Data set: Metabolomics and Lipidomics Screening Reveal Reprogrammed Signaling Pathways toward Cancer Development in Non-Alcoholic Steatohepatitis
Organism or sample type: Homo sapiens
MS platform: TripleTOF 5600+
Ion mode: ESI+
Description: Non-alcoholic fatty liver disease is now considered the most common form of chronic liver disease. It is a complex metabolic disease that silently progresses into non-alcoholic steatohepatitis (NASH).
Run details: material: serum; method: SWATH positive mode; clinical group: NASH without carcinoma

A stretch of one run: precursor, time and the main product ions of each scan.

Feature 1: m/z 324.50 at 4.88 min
# Big peaks, above 30% of base peak
112.895 149.021 176.068 197.928 203.054 287.201 293.864 301.156 308.113 311.218 316.136 321.906
# Mid-size peaks, 5-30%
111.117 310.193

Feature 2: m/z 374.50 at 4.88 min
# Big peaks, above 30% of base peak
149.026 203.053 267.002 355.074 356.074 371.102
# Mid-size peaks, 5-30%
73.048 199.925 250.970 268.002 268.998 281.055 357.072 372.108

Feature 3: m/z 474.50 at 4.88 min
# Big peaks, above 30% of base peak
147.064 221.084 281.048 341.019 342.016 343.013 429.084 430.080 445.115 446.114 447.111
# Mid-size peaks, 5-30%
295.104 369.123 431.088

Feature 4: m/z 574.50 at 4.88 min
# Big peaks, above 30% of base peak
112.898 114.893 147.065 196.872 221.087 266.999 304.746 322.815 355.071 356.093 370.113 371.116 552.207 553.190

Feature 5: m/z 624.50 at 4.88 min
# Big peaks, above 30% of base peak
221.086 355.072 356.071 610.189 611.186 612.183
# Mid-size peaks, 5-30%
266.998 281.052 282.048 357.069 371.102 400.998 489.069 613.184

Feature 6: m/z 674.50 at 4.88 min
# Big peaks, above 30% of base peak
341.018 355.069 429.093 430.097
# Mid-size peaks, 5-30%
112.896 207.030 221.082 281.053 295.101 342.028 357.058 369.122 431.094 432.088

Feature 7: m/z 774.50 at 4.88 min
# Big peaks, above 30% of base peak
112.894 758.208 759.239 760.218 761.227
# Mid-size peaks, 5-30%
114.893 281.056 429.095 503.101 506.615 582.565 596.831 638.510 762.218

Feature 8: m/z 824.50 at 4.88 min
# Big peaks, above 30% of base peak
112.895 288.765 355.062 357.065 415.048 496.589 558.549 638.553 670.492 698.609 758.436 786.387 808.580 812.564

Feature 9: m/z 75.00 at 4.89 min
# Big peaks, above 30% of base peak
59.051 60.045
# Mid-size peaks, 5-30%
53.002 61.039 65.039 69.041 70.064
# Small peaks, below 5%
51.024 53.040 54.008 55.054 56.050 58.068 71.053

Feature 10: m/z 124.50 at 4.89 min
# Big peaks, above 30% of base peak
58.065 59.049 65.038 77.037 91.054 118.087
# Mid-size peaks, 5-30%
55.054 59.071 70.065 73.066 84.081 86.096 109.011 121.028

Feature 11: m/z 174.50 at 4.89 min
# Big peaks, above 30% of base peak
84.081 136.077 149.023 159.114 162.113 171.114
# Mid-size peaks, 5-30%
72.081 91.054 130.089 143.119 156.077 160.101 165.058 169.038

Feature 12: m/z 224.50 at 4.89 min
# Big peaks, above 30% of base peak
149.024 203.054 205.160 219.176 220.183
# Mid-size peaks, 5-30%
111.117 129.069 144.102 145.103 159.066 165.058 204.062 206.161 207.034

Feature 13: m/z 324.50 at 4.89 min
# Big peaks, above 30% of base peak
98.920 98.984 111.120 112.896 149.023 197.930 199.172 203.057 223.069 251.003 274.094 280.096 308.111 316.139

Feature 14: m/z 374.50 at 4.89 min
# Big peaks, above 30% of base peak
149.022 203.052 266.998 355.070 356.070 357.066 371.105
# Mid-size peaks, 5-30%
73.047 199.925 267.998 268.990 281.051 371.324 372.102

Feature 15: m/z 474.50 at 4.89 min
# Big peaks, above 30% of base peak
207.029 221.084 341.016 429.086 445.113 446.122 447.117
# Mid-size peaks, 5-30%
147.064 281.047 295.103 342.011 343.015 369.124 430.086

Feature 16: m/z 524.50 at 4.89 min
# Big peaks, above 30% of base peak
281.052 282.055 415.038 503.110 504.110
# Mid-size peaks, 5-30%
147.065 221.086 283.054 299.061 341.022 416.041 505.109 519.131 520.136

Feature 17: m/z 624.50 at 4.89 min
# Big peaks, above 30% of base peak
221.084 355.068 610.186 611.184 612.175
# Mid-size peaks, 5-30%
112.893 147.064 266.997 281.048 356.070 357.068 400.984 613.181 614.178

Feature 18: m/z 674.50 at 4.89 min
# Big peaks, above 30% of base peak
355.065 429.085 430.084
# Mid-size peaks, 5-30%
112.894 114.892 221.076 281.050 341.017 342.022 343.022 356.073 431.086 508.613 588.730

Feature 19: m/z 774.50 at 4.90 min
# Big peaks, above 30% of base peak
112.897 281.046 758.242 759.228 759.258 760.223 761.211 762.248
# Mid-size peaks, 5-30%
114.895 219.037 429.107 430.079 503.110 761.687

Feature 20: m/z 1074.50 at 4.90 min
# Big peaks, above 30% of base peak
1054.332 1056.305
# Mid-size peaks, 5-30%
219.027 826.370 864.962 960.958 1037.916 1052.160 1053.245 1054.185 1055.084 1058.183 1062.211 1071.403

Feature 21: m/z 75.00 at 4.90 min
# Big peaks, above 30% of base peak
59.050
# Mid-size peaks, 5-30%
53.003 55.054 60.046 61.038 65.039 69.046
# Small peaks, below 5%
53.040 58.868 63.028 67.052 70.067 72.055 73.062

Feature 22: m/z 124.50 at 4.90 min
# Big peaks, above 30% of base peak
58.065 59.049 86.096 118.086
# Mid-size peaks, 5-30%
55.054 59.072 65.037 70.064 73.065 77.037 84.079 91.052 117.061 121.028

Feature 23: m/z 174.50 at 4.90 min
# Big peaks, above 30% of base peak
84.081 149.021 159.113 160.109 162.114 171.114
# Mid-size peaks, 5-30%
55.054 70.065 72.081 130.086 161.099 163.039 169.037 170.096

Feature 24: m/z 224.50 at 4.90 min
# Big peaks, above 30% of base peak
129.068 149.020 203.051 205.158 219.174 220.184
# Mid-size peaks, 5-30%
69.069 140.999 142.084 159.062 203.143 206.163 207.032 214.087

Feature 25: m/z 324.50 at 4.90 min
# Big peaks, above 30% of base peak
98.986 112.896 197.928 203.056 207.028 223.073 301.147 316.138 321.908
# Mid-size peaks, 5-30%
59.061 149.020 150.053 196.872 281.065

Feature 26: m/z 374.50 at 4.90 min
# Big peaks, above 30% of base peak
149.024 267.002 355.072 356.074 371.105
# Mid-size peaks, 5-30%
73.047 147.066 203.056 250.968 268.003 268.998 281.052 357.070 372.111

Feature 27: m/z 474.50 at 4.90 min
# Big peaks, above 30% of base peak
221.083 341.015 369.121 429.085 445.117 446.116
# Mid-size peaks, 5-30%
147.063 207.030 281.050 295.100 342.013 343.014 430.081 447.120

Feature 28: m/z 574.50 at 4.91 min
# Big peaks, above 30% of base peak
192.037 212.837 221.085 296.113 322.825 371.108 432.684
# Mid-size peaks, 5-30%
114.895 147.066 180.887 223.075 328.759 405.825 438.764

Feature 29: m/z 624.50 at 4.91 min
# Big peaks, above 30% of base peak
355.073 610.188 611.188 612.188
# Mid-size peaks, 5-30%
221.086 281.052 283.053 356.076 357.067 358.062 371.101 577.132 613.185 614.185

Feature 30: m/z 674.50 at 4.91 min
# Big peaks, above 30% of base peak
112.893 221.077 341.016 355.067 429.086 430.086
# Mid-size peaks, 5-30%
114.893 295.099 342.010 418.675 431.087 506.651 653.128 668.571
